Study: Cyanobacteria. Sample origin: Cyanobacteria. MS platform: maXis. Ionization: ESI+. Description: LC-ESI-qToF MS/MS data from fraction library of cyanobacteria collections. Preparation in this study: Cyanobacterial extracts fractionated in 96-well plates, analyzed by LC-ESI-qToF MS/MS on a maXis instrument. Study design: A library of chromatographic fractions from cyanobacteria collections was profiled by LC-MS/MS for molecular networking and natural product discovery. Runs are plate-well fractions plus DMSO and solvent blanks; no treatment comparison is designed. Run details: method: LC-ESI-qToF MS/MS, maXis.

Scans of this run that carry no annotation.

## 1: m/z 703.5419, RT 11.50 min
mz,intensity
226.9517,999
430.9131,525
158.9631,406
634.4067,236
591.3903,228
479.2613,205
592.3867,172
362.9245,167
701.5592,158
701.5916,140
497.1221,110
498.9005,104
701.6407,102
135.1176,93
495.2866,88
700.4739,88
165.0904,86
269.1675,84

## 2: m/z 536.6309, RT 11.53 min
mz,intensity
492.5445,999
534.4565,723
256.2552,666
533.3229,656
533.3762,647
534.5418,618
284.2914,561
534.5087,533
270.3134,514
533.5278,495
188.8771,485
264.2741,485
412.1628,476
495.7579,476
290.7956,457
342.3743,457
341.1638,438
507.2698,428

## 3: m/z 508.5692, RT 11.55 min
mz,intensity
256.2640,999
506.5238,834
439.1447,568
284.2939,560
226.9541,539
506.7625,517
495.4509,489
463.3987,481
505.5433,467
287.0633,460
313.3341,445
270.3094,424
464.3503,409
145.1399,395
287.7787,395
493.8706,381
494.3175,381
494.6715,381

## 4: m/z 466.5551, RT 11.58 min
mz,intensity
318.1985,999
425.6714,999
463.3664,958
298.3109,936
462.1505,916
145.0231,895
464.0565,895
352.3233,853
395.4437,832
403.3501,832
184.8878,812
242.2769,812
332.9467,812
263.1337,770
233.1222,749
243.2831,749
354.8008,749
463.5035,749

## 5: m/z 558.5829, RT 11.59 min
mz,intensity
556.4662,999
279.2026,608
555.3917,577
200.0701,546
192.9889,525
420.9091,505
206.1857,494
422.3885,494
354.8983,484
519.7782,484
544.4122,474
294.9311,463
310.2078,463
417.6895,453
542.5794,453
510.3693,443
133.1027,432
389.3711,432

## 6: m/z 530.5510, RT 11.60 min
mz,intensity
227.0095,999
253.2153,507
528.6879,281
253.1684,228
159.0051,184
473.4857,138
419.1042,121
496.4352,121
523.5905,119
416.4514,116
135.1497,112
253.2508,109
191.2231,107
230.0257,107
463.3958,107
228.0135,104
332.6730,104
528.5546,102

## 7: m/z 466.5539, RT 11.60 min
mz,intensity
462.9503,999
426.4796,908
144.1365,890
444.4314,890
352.8888,872
463.3744,854
334.8950,836
382.4325,818
425.1118,763
430.3732,726
266.0251,708
464.1203,690
130.0180,654
308.1840,654
327.3069,654
427.7220,635
226.9970,563
464.5517,436

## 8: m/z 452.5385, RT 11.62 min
mz,intensity
450.4150,999
187.0814,956
293.7676,956
378.8367,956
385.3345,956
218.9795,935
432.5319,913
215.2136,892
450.4784,892
258.9531,829
279.2237,829
316.9860,807
189.1343,765
247.2806,765

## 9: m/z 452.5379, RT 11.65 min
mz,intensity
187.0368,999
450.3623,650
449.3591,638
450.2440,638
261.0203,626
228.2766,601
450.4928,601
370.8135,590
340.9112,578
385.3017,578
433.6920,578
254.9878,566
300.3187,553
341.8084,553
227.9550,542
351.2150,542
213.8901,529
322.1447,529

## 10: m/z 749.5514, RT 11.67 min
mz,intensity
709.3804,999
710.3848,439
711.3784,341
712.3826,177
321.1801,141
469.2760,135
566.8928,120
705.4844,119
494.5620,114
243.0781,107
746.8348,102
493.3286,95
522.3721,94
747.6299,90
584.5764,89
282.3160,85
471.3951,85
579.4579,85

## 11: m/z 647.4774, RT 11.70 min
mz,intensity
423.2018,999
644.4959,895
398.3765,836
226.9537,825
535.3224,802
644.5722,802
645.4985,732
475.3372,686
396.2147,674
629.4203,674
645.5698,651
211.0473,627
333.2019,627
418.2033,593
579.2889,593
628.4704,593
434.1931,569
580.4232,569

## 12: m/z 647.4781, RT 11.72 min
mz,intensity
645.4987,999
644.5505,970
535.3239,760
645.5382,760
226.9516,630
644.4226,564
498.9033,521
644.5068,507
576.3629,500
249.1471,492
645.3952,492
368.2511,478
447.8990,470
537.3379,427
396.2032,420
608.9492,405
292.2031,391
423.1905,376

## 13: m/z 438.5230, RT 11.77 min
mz,intensity
348.2117,999
200.9498,939
301.1646,939
286.3204,879
243.2029,839
243.2805,819
396.9846,819
185.8538,779
386.9603,759
372.1680,719
302.1810,699
321.8665,699
436.9689,699

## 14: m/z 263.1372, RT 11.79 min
mz,intensity
261.1290,999
190.9739,318
192.8764,238
162.9011,227
243.0639,199

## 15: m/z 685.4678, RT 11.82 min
mz,intensity
683.5470,999
683.4492,884
447.9021,633
226.9490,625
616.3944,510
682.5906,503
252.0973,446
681.4908,438
343.1599,417
682.5399,417
259.1295,395
382.2328,388
605.6627,388
664.4398,381
343.2520,366
399.3356,366
409.1427,366
273.2177,359

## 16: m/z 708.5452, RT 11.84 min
mz,intensity
495.2624,999
663.4533,759
551.3288,321
496.2677,318
664.4608,290
552.3290,264
439.2055,140
665.4533,124
706.4700,112
607.3867,109
440.2032,92
142.9406,92
467.3552,80
706.6207,73
434.2825,68
383.1415,65
430.9176,64
637.4268,64

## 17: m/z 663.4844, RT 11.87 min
mz,intensity
495.2668,999
362.9257,870
496.2663,557
383.1421,548
607.3940,548
439.2070,389
552.3240,374
551.3295,365
661.4568,365
226.9512,355
579.5799,298
661.5590,274
409.1907,255
440.1998,250
507.3628,250
608.3810,250
470.8569,245
268.2278,240

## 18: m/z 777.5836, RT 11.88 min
mz,intensity
775.5336,999
497.3078,290
118.1221,172
519.2917,135
145.0523,121
313.2700,107
499.3065,103
520.2979,103
498.3032,87
773.6653,72
223.0984,70
444.2621,68
116.1129,65
430.9121,65
111.0914,62
650.4134,62
775.4379,62
239.2363,60

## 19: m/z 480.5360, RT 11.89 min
mz,intensity
256.2643,999
228.2345,365
229.2327,251
257.2698,234
284.2864,183
478.4197,172
140.1400,165
196.2049,165
285.2982,165
227.0611,158
242.9212,155
405.0605,155
326.3405,152
361.1513,152
420.4620,152
96.9588,148
130.0873,148
478.3327,148

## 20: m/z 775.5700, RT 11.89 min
mz,intensity
497.3094,999
519.2920,723
498.3168,546
711.5585,313
118.1219,277
475.3327,259
465.5046,230
772.4656,226
127.1484,223
710.5550,223
243.0887,216
637.4497,212
399.2944,194
416.2689,187
520.2950,187
421.1438,183
118.0874,180
179.1355,176

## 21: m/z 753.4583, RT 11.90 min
mz,intensity
685.4373,999
686.4417,420
710.3819,250
711.3872,161
712.3857,123
687.4402,111
688.4452,100
749.5082,99
158.9573,97
751.5939,93
751.5406,90
709.3785,88
341.1256,76
751.6918,74
445.3055,70
749.6142,65
693.3394,64
218.9238,61

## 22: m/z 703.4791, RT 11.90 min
mz,intensity
495.2660,999
663.4550,806
226.9499,776
551.3299,751
701.4100,613
430.9143,442
158.9637,418
439.2067,404
362.9248,355
607.3934,312
592.3959,163
701.5929,163
566.8913,162
701.4913,149
622.5133,128
701.5500,121
636.4252,109
251.0535,102

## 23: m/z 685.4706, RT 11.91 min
mz,intensity
685.4387,999

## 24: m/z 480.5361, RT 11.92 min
mz,intensity
256.2603,999
228.2281,378
284.2948,327
208.1832,203
242.2794,203
212.2375,196
229.2434,182
257.2704,164
209.1866,160
413.2688,160
462.4644,160
262.1121,153
270.2690,153
286.2938,149
411.0909,149
478.5453,149
243.2901,145
477.2661,145

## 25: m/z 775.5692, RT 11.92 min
mz,intensity
497.3077,999
292.2618,504
519.2866,495
246.1046,478
294.9525,478
379.2398,470
132.9906,461
412.2660,461
771.6354,461
773.6056,461
500.3933,444
116.1015,427
641.8483,427
773.4847,418
118.1209,410
111.0934,401
137.1286,401
404.2193,401

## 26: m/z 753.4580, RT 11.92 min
mz,intensity
685.4349,999
686.4385,576
711.3749,328
687.4431,238
709.3855,228
710.3907,171
750.5322,163
713.3936,143
94.0615,123
226.9494,115
712.3820,115
498.8968,111
588.4299,109
233.1564,107
451.0436,107
688.4407,105
689.5833,99
158.0676,97

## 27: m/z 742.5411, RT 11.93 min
mz,intensity
685.4449,999
739.6879,850
342.1368,804
226.9487,723
514.4122,712
128.0633,700
627.4484,677
263.1217,666
216.1202,643
158.9622,620
251.0964,620
572.3973,620
739.6472,620
109.0013,585
204.1481,574
739.5984,574
179.1006,551
290.1221,528

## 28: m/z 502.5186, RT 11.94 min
mz,intensity
226.9543,999
500.5134,836
388.8446,808
227.9523,736
184.8895,691
500.4564,591
228.9562,463
481.3731,445
401.0784,427
167.1263,409
431.9396,409
463.3916,409
158.9640,400
341.7621,391
252.8813,382
487.3127,372
234.0771,363
313.0041,363

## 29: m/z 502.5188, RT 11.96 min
mz,intensity
500.5134,999
226.9499,731
227.9458,604
452.8153,380
305.3198,365
320.8713,365
268.2858,350
158.9627,343
185.9079,343
500.2274,343
184.8889,328
272.2096,328
318.7564,313
325.1811,306
124.0830,298
499.3596,291
223.1395,283
137.0909,276

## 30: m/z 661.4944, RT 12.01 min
mz,intensity
549.3429,999
658.4996,962
495.2675,940
226.9466,866
225.0736,807
658.5464,807
657.5630,762
659.4294,747
456.8305,696
207.0665,681
489.3180,651
524.8403,636
658.5930,636
659.5598,636
179.0688,629
226.0754,607
602.4607,599
383.1376,585

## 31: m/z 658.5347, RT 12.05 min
mz,intensity
225.1145,999
207.1021,928
189.0904,765
602.5602,760
601.5546,698
549.4280,530
179.1051,510
656.6147,479
489.4080,464
377.2657,428
208.1002,418
437.2912,413
161.0905,408
226.1126,362
252.9187,347
186.1211,342
378.2628,336
385.3253,311

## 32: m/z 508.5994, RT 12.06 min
mz,intensity
256.3054,999
128.1699,455
137.1604,428
221.2667,428
306.9641,375
225.2281,357
232.1330,357
290.1882,357
284.3476,348
401.0373,348
505.6096,348
179.9252,339
301.2299,330
257.3061,321
453.8818,321
506.6075,321
292.7744,312

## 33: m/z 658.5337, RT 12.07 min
mz,intensity
225.1155,999
489.4050,825
656.5996,567
655.6733,559
207.1059,478
377.2642,444
252.9241,347
601.5553,343
179.1021,330
385.3628,330
434.3374,313
226.9945,300
490.4206,296
549.4372,292
602.5488,271
655.5366,271
305.2055,250
425.8526,241

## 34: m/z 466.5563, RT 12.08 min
mz,intensity
214.2516,999
329.2356,805
146.1546,776
456.3256,721
158.9546,680
259.1527,680
243.2870,624
400.3032,624
464.8428,624
310.2687,610
370.4004,583
463.3678,568
464.4678,568
455.0892,555
298.3152,541
242.2827,527
308.2942,513
464.2251,500

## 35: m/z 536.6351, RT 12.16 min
mz,intensity
534.5709,999
520.5583,973
534.3347,973
494.5401,843
533.5446,830
507.2789,817
97.1097,804
534.4827,779
534.6140,714
256.2679,675
262.1994,675
284.2950,623
489.4045,610
265.9595,597
401.1523,571
284.3377,545
363.9328,545
299.3065,532

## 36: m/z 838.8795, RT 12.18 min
mz,intensity
226.9497,999
702.8652,790
158.9648,569
362.9249,513
566.8885,441
634.8723,437
430.9116,377
770.8493,270
703.8608,219
498.8966,213
567.8793,198
721.5845,175
294.9376,158
835.6358,158
836.5738,153
364.2018,147
662.0016,141
704.8807,141

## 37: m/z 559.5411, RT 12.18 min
mz,intensity
557.4824,999
556.5387,865
140.0832,835
226.9504,805
279.1864,760
370.2278,746
188.9053,656
330.8442,656
489.7779,656
218.1231,641
423.2040,626
187.0415,612
557.3062,612
556.8834,582
245.1250,567
422.8643,567
443.9447,567
447.7354,567

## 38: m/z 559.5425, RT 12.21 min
mz,intensity
557.4860,999
226.9460,769
520.4081,730
556.5471,718
293.0945,691
357.8847,679
137.1314,666
508.5310,666
538.5352,666
516.5185,653
270.2708,602
352.8870,602
330.8363,589
158.9586,563
422.9484,563
490.3133,563
493.2528,563
544.5226,551

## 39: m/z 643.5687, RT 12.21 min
mz,intensity
360.2830,999
405.3075,812
361.2971,690
601.5241,634
406.3147,601
359.3000,593
562.4457,585
641.5794,585
576.5289,560
640.4376,528
158.9689,463
339.2475,438
240.1389,430
509.2404,406
458.3239,398
641.4937,398
564.9839,390
578.5200,390

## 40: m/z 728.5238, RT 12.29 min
mz,intensity
685.4371,999
686.4387,498
687.4452,231
226.9515,69
725.5901,49
340.2255,46
359.2173,46
726.6286,38
726.5427,36
642.4595,36
703.4503,36
318.9211,35
230.1547,34
284.3007,34
311.2618,34
536.9913,34
664.4592,32
263.1317,31

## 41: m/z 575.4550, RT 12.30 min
mz,intensity
463.2991,999
573.3994,946
464.3004,748
226.9466,572
572.5381,549
336.9292,542
572.5868,542
573.5536,504
351.1745,488
492.5365,465
572.5007,435
320.2444,412
350.2430,412
430.9205,412
284.2903,404
573.4598,397
301.1799,389
507.4348,381

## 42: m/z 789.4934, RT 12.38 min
mz,intensity
551.2582,999
552.2611,487
226.9505,219
650.5475,129
553.2670,111
596.8130,106
725.5141,106
412.2108,104
243.9416,102
787.6346,99
786.6223,97
651.5500,94
709.9326,94
785.6154,92
764.9880,89
536.3325,85
608.4561,85
593.5404,83

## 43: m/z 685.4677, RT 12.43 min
mz,intensity
683.5907,999
615.2531,350
146.1146,343
378.9024,331
391.0588,325
615.3818,312
682.9300,306
618.3577,300
316.2001,293
363.2984,293
456.8571,293
521.1873,293
564.4899,293
211.1341,281
415.2455,281
461.2494,281
681.6388,275
151.0848,268

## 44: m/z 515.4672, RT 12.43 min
mz,intensity
489.7913,999
242.9207,806
482.3055,632
471.8100,540
362.9305,530
336.7901,489
381.2966,489
313.1638,479
513.5100,479
211.1283,469
284.3102,449
457.3167,449
201.0628,438
381.1761,438
416.3656,428
471.4745,428
512.3191,418
204.8538,408

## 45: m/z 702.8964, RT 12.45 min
mz,intensity
226.9497,999
362.9245,493
430.9139,471
498.8978,299
158.9632,291
566.8906,158
699.4918,109
632.4279,101
635.4343,98
90.9723,96
211.0378,96
663.3773,92
700.6067,92
602.3650,91
699.0145,91
153.1560,89
646.4775,89
89.0369,87

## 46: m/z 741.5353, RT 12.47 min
mz,intensity
430.9130,999
739.5767,401
259.2036,386
739.4782,379
460.3218,350
515.4141,350
362.9225,335
737.6032,335
739.6152,335
676.5002,328
738.4960,321
739.5215,321
462.2997,314
673.5786,314
158.9619,306
701.0178,306
200.9512,299
379.9100,299

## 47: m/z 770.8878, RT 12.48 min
mz,intensity
226.9508,999
430.9092,287
498.8994,259
362.9246,198
158.9633,143
566.8787,140
566.8945,129
702.8687,110
727.4779,98
768.6036,91
250.2587,90
452.3119,88
499.9003,85
703.4862,81
228.9810,78
194.2022,76
280.2627,76
294.9441,75

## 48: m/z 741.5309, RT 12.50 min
mz,intensity
226.9522,999
430.9213,979
362.9455,939
396.3662,580
739.6231,559
377.2303,540
664.8311,529
738.6329,529
137.9664,519
297.1850,510
566.3021,489
301.1799,480
477.3090,480
701.3764,470
446.3044,450
738.5534,450
441.3400,440
158.9648,420

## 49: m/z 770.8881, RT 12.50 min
mz,intensity
226.9501,999
158.9622,473
498.8990,425
566.8893,382
430.9162,315
362.9238,238
727.4832,169
634.8737,134
766.5704,129
292.9231,111
311.3066,108
636.4207,108
767.4286,104
350.0302,102
362.1269,102
504.8861,100
191.0999,98
769.0157,98

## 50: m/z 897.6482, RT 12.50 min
mz,intensity
226.9480,999
142.9385,771
624.8395,633
777.6699,536
895.5854,520
430.9163,504
582.8805,471
254.1307,423
170.1560,406
739.7707,406
806.3154,398
175.0956,390
216.9224,390
279.1820,382
602.4550,382
778.6574,382
200.9498,374
268.9353,374
